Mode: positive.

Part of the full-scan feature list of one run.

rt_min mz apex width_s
0.78 1366.374 4.1e1 3
0.79 1258.392 5.0e1 2
0.79 1091.478 5.5e1 2
0.79 1470.320 5.1e1 2
0.79 967.527 4.8e1 2
0.79 1117.489 3.9e1 3
0.83 312.831 5.9e1 2
0.86 177.067 5.8e1 3
0.86 131.057 3.7e1 3
0.88 118.089 4.3e1 3
0.94 1579.007 5.7e1 3
0.94 945.279 3.7e1 2
0.94 884.262 3.7e1 2
0.94 157.018 2.6e1 7
0.95 558.094 6.1e1 4
0.95 271.086 5.2e1 2
0.95 109.031 5.0e1 4
0.95 525.669 3.9e1 4
0.95 360.156 3.7e1 3
0.95 219.102 3.6e1 3
0.95 561.230 3.2e1 2
0.96 836.151 4.9e1 5
0.96 1125.353 3.4e1 2
0.96 631.148 2.5e1 2
0.96 744.132 2.1e1 3
0.96 837.139 5.6e1 4
0.96 247.055 4.5e1 2
0.96 673.179 3.7e1 3
0.96 414.058 3.4e1 4
0.96 146.095 3.3e1 2
0.96 133.062 2.4e1 7
0.96 106.050 1.4e1 3
0.97 175.113 2.3e1 3
0.97 1216.241 1.2e1 3
0.98 805.194 3.4e1 6
0.98 776.119 3.3e1 6
0.98 457.016 1.5e1 3
0.99 397.051 2.9e1 5
0.99 455.115 2.6e1 5
0.99 897.088 1.8e1 3
0.99 519.025 1.6e1 4
0.99 116.037 1.1e1 4
0.99 592.987 9.1e0 4
1.00 460.212 4.7e1 3
1.00 463.070 2.6e1 7
1.01 174.893 2.0e1 5
1.01 230.995 2.1e1 4
1.02 113.964 1.3e1 3
1.02 102.091 1.3e1 6
1.03 104.070 1.0e1 5
1.04 157.015 2.5e1 4
1.05 531.071 1.7e1 3
1.06 205.958 2.6e1 8
1.06 128.962 1.0e1 5
1.07 247.050 2.9e1 4
1.07 367.999 1.1e1 5
1.07 102.052 9.1e0 2
1.07 219.032 9.1e0 4
1.07 185.016 3.6e1 4
1.08 189.039 2.0e1 4
1.08 233.972 1.4e1 3
1.08 241.922 9.1e0 4
1.08 143.960 8.6e0 4
1.09 277.034 5.8e1 6
1.09 102.057 1.3e1 3
1.09 333.964 1.1e1 5
1.10 261.047 1.8e1 3
1.10 131.053 9.8e0 2
1.11 433.026 1.1e1 2
1.11 102.098 1.1e1 2
1.12 185.008 3.6e1 4
1.12 305.149 1.0e1 5
1.12 138.053 8.1e0 4
1.12 277.974 4.7e1 5
1.12 130.054 3.8e1 4
1.13 276.000 3.2e1 4
1.13 362.998 2.1e1 4
1.13 264.029 1.5e1 6
1.13 158.968 1.2e1 5
1.13 105.109 7.6e0 4
1.14 157.018 2.5e1 2
1.14 143.039 1.5e1 9
1.16 145.053 1.1e1 9
1.16 104.070 8.1e0 3
1.17 202.954 8.8e0 7
1.19 114.972 1.4e1 3
1.19 193.933 9.5e0 5
1.19 434.033 7.8e0 4
1.20 397.063 1.3e1 4
1.21 130.971 2.1e1 4
1.21 143.031 1.3e1 5
1.23 134.051 8.1e0 5
1.23 157.017 2.2e1 4
1.23 128.959 1.9e1 7
1.25 396.039 2.6e1 15
1.25 173.961 8.1e0 3
1.25 367.094 8.1e0 4
1.26 152.062 2.9e1 3
1.27 275.996 3.2e1 7
1.27 383.089 2.1e1 6
